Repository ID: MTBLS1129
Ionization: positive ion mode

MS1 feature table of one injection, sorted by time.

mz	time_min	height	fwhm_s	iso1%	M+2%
466.326	6.14	6.4e3	3	-	-
246.623	6.15	1.6e4	3	24	-
327.232	6.15	1.4e4	4	-	-
476.274	6.15	1.2e4	3	25	-
449.196	6.15	8.2e3	3	20	-
286.310	6.15	8.0e3	3	-	-
376.215	6.15	6.6e3	4	-	-
353.200	6.15	6.5e3	3	-	-
293.295	6.15	6.3e3	3	19	-
530.321	6.15	6.2e3	3	24	-
319.223	6.15	1.9e4	3	18	-
570.353	6.15	1.2e4	3	31	-
492.242	6.15	9.2e3	3	-	-
342.225	6.15	8.3e3	4	-	-
506.360	6.15	5.8e3	3	-	-
335.188	6.16	1.9e4	4	-	-
546.353	6.16	1.8e4	3	25	-
317.178	6.16	1.6e4	4	-	-
358.204	6.16	1.2e4	4	-	-
261.223	6.16	7.2e3	4	-	-
494.288	6.16	6.4e3	2	54	-
568.335	6.16	5.6e3	3	33	-
261.219	6.16	7.5e3	4	21	-
341.205	6.16	6.5e3	6	-	-
462.298	6.17	5.0e4	3	21	-
259.658	6.17	8.7e3	3	40	-
434.736	6.17	7.0e3	3	-	-
356.527	6.17	5.5e3	3	64	-
496.745	6.17	5.8e4	3	-	-
518.555	6.17	4.9e4	3	4	-
534.296	6.17	4.3e4	3	21	8
309.625	6.17	3.7e4	3	27	-
496.859	6.17	3.6e4	2	48	-
240.099	6.17	3.0e4	3	-	-
478.327	6.17	2.7e4	3	23	-
459.249	6.17	2.6e4	3	22	-
597.281	6.17	2.6e4	3	27	5
603.298	6.17	2.6e4	3	27	-
336.221	6.17	2.0e4	3	19	-
406.760	6.17	2.0e4	3	48	-
564.314	6.17	1.1e4	3	34	23
497.972	6.17	9.7e3	2	-	-
507.326	6.17	9.6e3	2	66	-
830.517	6.17	9.5e3	3	37	15
295.194	6.17	9.5e3	3	-	-
502.346	6.17	8.3e3	3	-	-
415.765	6.17	7.7e3	3	47	-
518.732	6.17	7.4e3	2	-	-
318.119	6.17	5.3e3	3	-	-
318.623	6.17	5.3e3	4	-	-
762.976	6.17	5.2e3	2	79	-
268.660	6.18	2.5e4	3	27	-
276.654	6.18	2.0e4	3	26	-
301.634	6.18	1.4e4	3	38	-
343.227	6.18	7.6e3	4	-	-
586.304	6.18	5.8e3	3	-	-
418.756	6.18	5.1e3	3	46	-
359.195	6.18	6.3e3	2	-	-
363.337	6.22	2.3e4	3	23	-
239.966	6.22	6.2e3	3	-	-
359.189	6.24	2.5e4	3	21	-
90.507	6.24	1.2e4	52	-	-
337.272	6.24	7.9e3	5	22	-
91.505	6.24	5.1e3	51	-	-
285.221	6.24	2.3e4	4	20	-
504.308	6.24	2.2e4	3	25	-
343.222	6.24	1.3e4	4	23	-
98.961	6.25	8.3e3	61	-	-
796.537	6.25	1.4e4	3	41	13
115.963	6.25	5.9e3	70	-	-
341.179	6.26	1.3e4	4	20	-
642.358	6.26	1.1e4	4	27	-
373.235	6.26	7.0e3	3	20	-
600.350	6.26	4.6e4	3	23	6
292.655	6.26	2.9e4	3	28	-
305.246	6.26	1.9e4	3	16	-
329.247	6.26	1.0e4	3	23	-
319.653	6.26	9.0e3	3	29	-
267.210	6.26	8.7e3	4	-	-
548.294	6.26	6.5e3	3	28	-
568.337	6.27	5.3e4	2	20	-
462.298	6.27	3.9e4	4	-	-
151.097	6.27	6.5e3	2	-	-
291.253	6.27	2.3e4	2	-	-
255.628	6.27	1.7e4	3	23	-
336.308	6.27	1.5e4	2	-	-
538.246	6.27	1.3e4	2	31	-
757.470	6.27	1.2e4	4	39	-
288.600	6.27	6.4e3	2	-	-
555.233	6.27	6.3e3	2	-	-
510.213	6.27	6.2e3	3	-	-
265.596	6.27	5.9e3	2	-	-
319.309	6.27	5.3e3	3	-	-
454.679	6.28	3.1e4	2	-	-
473.266	6.28	3.1e4	2	43	-
357.260	6.28	3.0e4	3	17	-
335.278	6.28	2.2e4	2	-	-
490.224	6.28	1.3e4	3	26	-
282.277	6.28	1.2e4	3	-	-
433.231	6.28	1.0e4	3	-	-
454.792	6.28	9.4e3	1	-	-
472.214	6.28	8.1e3	4	-	-
247.633	6.28	6.0e3	3	-	-
450.356	6.28	2.9e4	3	29	-
603.298	6.28	1.8e4	2	-	-
945.520	6.28	1.6e4	2	41	-
282.281	6.28	1.3e4	2	-	-
259.147	6.28	1.0e4	3	-	-
505.274	6.28	8.0e3	2	56	-
513.762	6.28	7.7e3	2	48	-
739.905	6.28	6.9e3	2	74	-
907.573	6.28	5.3e3	2	42	-
713.442	6.29	3.5e4	3	32	8
486.299	6.29	2.7e4	3	58	-
513.263	6.29	2.1e4	2	41	-
993.121	6.29	1.1e4	2	38	-
418.759	6.29	1.0e4	2	64	-
647.433	6.29	5.7e3	4	49	-
540.316	6.29	5.3e3	5	44	-
752.943	6.29	1.1e4	2	42	-
971.593	6.29	1.1e4	2	63	28
472.769	6.29	9.8e3	2	-	-
463.765	6.29	6.4e3	3	51	-
760.923	6.29	6.1e3	2	73	-
669.418	6.30	5.5e4	3	29	6
482.737	6.30	1.2e4	4	43	-
990.121	6.30	8.8e3	2	25	-
565.314	6.30	7.6e3	5	-	-
366.336	6.30	7.1e3	3	33	-
982.131	6.30	7.0e3	2	72	-
837.838	6.30	5.6e3	3	119	-
259.658	6.31	3.3e4	2	-	-
289.177	6.31	2.0e4	5	41	-
503.278	6.31	1.8e4	3	-	-
277.151	6.31	1.7e4	2	-	-
374.189	6.31	1.4e4	4	42	-
260.658	6.31	7.6e3	3	-	-
517.814	6.31	7.1e3	3	-	-
685.393	6.31	6.9e3	3	49	-
419.258	6.31	5.5e3	3	-	-
280.170	6.31	5.6e4	4	23	-
992.241	6.31	4.0e4	2	-	-
992.112	6.31	3.4e4	2	-	-
992.395	6.31	2.8e4	2	-	-
502.212	6.31	2.1e4	2	-	-
258.643	6.31	2.0e4	4	-	-
796.975	6.31	9.3e3	3	-	-
730.400	6.31	8.0e3	3	79	-
291.617	6.31	7.9e3	4	27	-
159.947	6.31	7.6e3	4	-	-
356.529	6.32	5.6e4	4	50	-
599.690	6.32	4.4e4	2	-	-
500.676	6.32	4.4e4	3	-	-
267.943	6.32	4.1e4	4	-	-
502.107	6.32	3.8e4	3	-	-
763.258	6.32	3.6e4	2	90	-
500.845	6.32	3.5e4	3	-	-
269.647	6.32	2.7e4	4	-	-
517.312	6.32	2.5e4	3	-	-
771.964	6.32	2.3e4	2	79	-
518.732	6.32	2.1e4	5	-	-
516.047	6.32	1.8e4	3	-	-
522.796	6.32	1.6e4	3	36	-
351.202	6.32	1.5e4	4	62	-
507.552	6.32	1.5e4	2	-	-
297.149	6.32	1.3e4	4	-	-
478.554	6.32	1.2e4	2	-	-
485.777	6.32	1.1e4	3	-	-
268.318	6.32	1.0e4	4	-	-
926.518	6.32	9.6e3	3	41	-
502.345	6.32	8.8e3	6	-	-
796.968	6.32	8.6e3	2	-	-
641.363	6.32	8.4e3	3	-	-
730.408	6.32	7.7e3	4	82	-
336.218	6.32	7.2e3	4	-	-
140.543	6.32	7.2e3	4	-	-
148.532	6.32	6.6e3	5	-	-
298.145	6.32	6.5e3	4	-	-
763.616	6.32	6.1e3	2	-	-
314.028	6.32	5.7e3	3	-	-
296.055	6.32	5.4e3	4	-	-
525.298	6.32	2.6e4	3	38	-
177.957	6.32	1.7e4	5	-	-
521.637	6.32	1.4e4	3	64	-
260.159	6.32	1.4e4	4	-	-
997.673	6.32	8.3e3	4	37	-
275.634	6.32	6.8e3	4	32	-
268.824	6.32	6.8e3	3	-	-
681.421	6.32	6.7e3	3	123	-
603.410	6.32	6.6e3	5	-	-
136.931	6.32	5.2e3	5	-	-
444.367	6.33	1.7e4	3	27	-
534.790	6.33	1.2e4	4	32	16
342.336	6.33	1.0e4	4	-	-
270.144	6.33	8.4e3	3	-	-
543.274	6.33	7.8e3	4	63	-
414.757	6.33	7.3e3	4	58	-
297.647	6.33	5.4e3	3	-	-
765.979	6.33	3.1e4	4	92	-
564.315	6.33	2.2e4	5	-	-
775.983	6.33	2.2e4	3	85	-
805.464	6.33	1.1e4	4	82	-
277.665	6.33	9.6e3	6	35	-
557.289	6.33	7.8e3	4	-	-
414.753	6.33	7.5e3	4	56	-
427.763	6.33	6.0e3	3	-	-
768.001	6.33	5.9e3	3	84	-
557.796	6.34	1.5e4	5	42	-
797.473	6.34	1.3e4	4	78	-
565.783	6.34	1.1e4	4	-	-
598.277	6.34	1.0e4	6	18	-
240.099	6.34	1.0e4	4	-	-
595.275	6.34	8.0e3	5	-	-
528.320	6.34	5.2e4	3	39	-
520.328	6.34	5.0e4	5	10	-
597.281	6.34	3.8e4	5	-	-
301.634	6.34	1.7e4	6	41	-
559.384	6.34	1.1e4	4	-	-
602.271	6.34	7.3e3	5	-	-
553.795	6.34	6.4e3	5	56	-
416.773	6.34	6.3e3	3	51	-
586.302	6.34	6.3e3	6	28	-
788.981	6.34	6.2e3	4	116	-
309.624	6.35	4.8e4	6	28	-
318.117	6.35	7.7e3	6	-	-
424.341	6.35	7.5e3	3	29	-
522.589	6.35	2.5e4	2	-	-
603.296	6.35	1.7e4	3	24	11
318.619	6.35	8.2e3	3	-	-
435.307	6.35	5.5e3	3	-	-
606.307	6.36	1.1e4	3	28	-
560.412	6.36	8.9e3	3	28	-
365.136	6.36	6.4e3	4	27	-
532.619	6.36	6.2e3	2	-	-
332.332	6.36	4.7e4	3	21	-
400.546	6.36	4.6e4	2	10	-
400.703	6.36	7.4e3	2	-	-
306.129	6.36	6.6e3	5	26	-
471.330	6.37	2.8e4	3	-	-
399.251	6.37	2.3e4	3	-	-
555.292	6.37	9.4e3	5	25	-
488.583	6.37	5.5e3	2	-	-
421.232	6.37	3.6e4	3	-	-
422.325	6.37	1.4e4	3	23	-
516.386	6.37	1.4e4	3	29	-
611.250	6.37	6.8e3	5	-	-
509.288	6.37	6.6e3	3	30	-
465.259	6.37	5.2e3	3	-	-
427.306	6.38	3.5e4	3	-	-
472.360	6.38	2.5e4	3	25	-
327.237	6.38	1.3e4	4	-	-
271.154	6.38	1.1e4	3	-	-
112.978	6.38	6.8e3	7	-	-
383.278	6.38	2.7e4	4	-	-
428.334	6.38	2.4e4	4	22	-
384.307	6.38	1.1e4	4	22	-
356.279	6.38	5.8e3	4	-	-
255.945	6.38	5.6e3	5	-	-
142.977	6.39	1.7e4	6	-	-
123.040	6.39	8.1e3	7	-	-
167.013	6.39	7.1e3	6	-	-
130.966	6.39	6.7e3	8	-	-
156.041	6.39	5.3e3	8	-	-
473.264	6.39	2.8e4	4	21	-
337.274	6.39	2.5e4	4	22	-
214.918	6.39	2.0e4	6	-	-
547.235	6.39	1.7e4	4	22	-
570.342	6.39	1.3e4	5	22	-
110.008	6.39	9.3e3	6	16	17
317.208	6.40	2.2e4	4	19	-
84.960	6.40	1.7e4	6	-	-
285.221	6.40	1.0e4	3	-	-
507.296	6.40	8.2e3	3	22	-
343.225	6.40	7.9e3	4	30	-
61.008	6.40	6.2e3	7	-	-
124.086	6.40	2.5e4	7	-	-
277.216	6.40	1.9e4	3	-	-
531.268	6.40	1.5e4	4	24	-
359.190	6.40	1.1e4	3	-	-
143.996	6.40	9.6e3	6	-	-
626.369	6.40	9.4e3	3	31	-
341.183	6.40	5.4e3	2	-	-
97.992	6.42	2.1e4	7	-	-
572.370	6.42	5.3e3	3	-	-
470.383	6.43	1.4e4	3	-	-
284.330	6.43	9.1e3	2	24	-
329.247	6.43	8.8e3	4	22	-
260.133	6.43	2.8e4	4	-	-
278.607	6.43	7.3e3	3	-	-
305.248	6.44	2.5e4	3	20	-
457.203	6.44	1.3e4	2	22	-
278.604	6.44	7.5e3	3	-	-
536.229	6.44	6.9e3	3	35	45
480.705	6.44	3.3e4	3	-	-
629.314	6.44	2.0e4	3	22	-
322.631	6.44	1.8e4	6	34	-
251.645	6.44	1.8e4	3	37	-
498.231	6.44	1.4e4	3	-	-
480.817	6.44	1.3e4	2	26	-
539.278	6.44	8.7e3	2	51	-
510.355	6.44	7.6e3	3	-	-
301.610	6.44	7.4e3	3	-	-
314.642	6.44	7.2e3	6	44	-
644.265	6.44	5.2e3	10	-	-
331.126	6.44	5.2e3	11	-	-
623.298	6.45	1.2e4	6	27	-
308.294	6.45	1.2e4	3	-	-
512.315	6.45	1.0e4	3	70	-
544.757	6.45	9.0e3	2	-	-
485.264	6.45	4.7e4	5	21	-
528.362	6.45	9.3e3	6	-	-
372.346	6.45	5.1e3	3	-	-
757.920	6.46	7.8e3	2	60	-
422.300	6.46	7.4e3	3	-	-
590.329	6.46	7.3e3	6	47	-
426.731	6.46	6.4e3	2	-	-
373.874	6.46	5.7e3	4	-	-
497.750	6.46	5.6e3	5	-	-
426.568	6.46	4.5e4	3	8	-
955.546	6.46	3.1e4	3	47	-
239.636	6.46	1.7e4	5	-	-
533.842	6.46	8.8e3	3	-	-
801.996	6.46	8.5e3	4	94	-
552.319	6.46	6.3e3	4	57	-
272.666	6.47	4.9e4	4	39	-
273.667	6.47	1.1e4	4	26	-
282.652	6.47	8.8e3	5	-	-
917.596	6.47	8.2e3	3	47	-
290.640	6.47	5.9e3	5	-	-
524.023	6.47	5.8e4	3	-	-
997.587	6.47	5.5e4	2	51	14
625.453	6.47	2.7e4	3	-	-
524.157	6.47	2.2e4	2	-	-
184.073	6.47	1.9e4	4	-	-
518.775	6.47	1.0e4	3	-	-
770.963	6.47	7.3e3	3	92	-
981.615	6.47	7.3e3	3	69	-
759.971	6.47	7.3e3	3	39	-
509.284	6.47	6.9e3	3	42	-
499.531	6.47	5.7e3	2	-	-
998.086	6.47	5.6e3	3	38	-
710.466	6.47	5.4e3	3	60	-
501.299	6.47	5.2e3	3	-	-
439.797	6.48	5.1e4	3	-	-
284.296	6.48	3.6e4	3	17	-
717.944	6.48	3.6e4	3	70	-
491.310	6.48	3.4e4	3	59	-
875.586	6.48	3.0e4	2	43	13
364.261	6.48	2.1e4	3	19	-
736.916	6.48	1.8e4	3	74	-
230.638	6.48	1.4e4	4	38	-
508.286	6.48	1.3e4	3	48	-
521.325	6.48	1.3e4	3	46	-
897.557	6.48	1.1e4	3	55	27
477.778	6.48	1.1e4	3	-	-
526.887	6.48	8.5e3	2	-	-
728.929	6.48	8.3e3	3	83	-
441.047	6.48	7.9e3	2	-	-
709.953	6.48	5.8e3	3	56	-
852.476	6.48	5.8e3	3	39	-
458.777	6.48	5.2e3	3	-	-
420.286	6.48	4.3e4	3	21	-
417.236	6.48	3.2e4	4	20	-
482.583	6.48	2.7e4	2	-	-
476.747	6.48	1.3e4	4	-	-
460.500	6.48	1.2e4	3	-	-
870.488	6.48	1.2e4	3	37	14
449.784	6.48	1.2e4	3	20	-
510.286	6.48	1.1e4	2	56	-
395.256	6.48	1.0e4	3	18	-
694.889	6.48	9.8e3	3	72	-
507.282	6.48	8.5e3	4	-	-
660.532	6.48	6.0e3	3	43	-
260.658	6.49	4.5e4	4	24	-
456.219	6.49	3.6e4	4	-	-
479.300	6.49	2.2e4	3	41	-
474.229	6.49	2.1e4	4	-	-
251.152	6.49	1.2e4	5	-	-
494.218	6.49	1.2e4	4	37	44
247.630	6.49	9.4e3	4	27	-
415.192	6.49	5.6e3	4	-	-
277.216	6.49	1.4e4	4	-	-
451.210	6.49	8.4e3	4	-	-
478.287	6.50	4.3e4	2	47	-
480.740	6.50	1.5e4	2	-	-
506.278	6.50	1.5e4	5	-	-
520.817	6.50	1.1e4	3	-	-
257.601	6.50	9.6e3	5	33	-
539.242	6.50	8.8e3	4	32	-
530.324	6.50	1.3e4	2	32	-
101.950	6.51	9.8e3	1	-	-
564.296	6.52	1.0e4	3	24	-
626.371	6.52	6.7e3	6	35	-
443.253	6.52	6.3e3	3	-	-
572.369	6.52	5.4e4	3	24	4
594.353	6.52	2.4e4	2	24	18
548.371	6.52	1.6e4	3	24	-
305.662	6.52	8.4e3	3	-	-
533.387	6.52	8.3e3	3	-	-
562.245	6.52	6.9e3	9	-	-
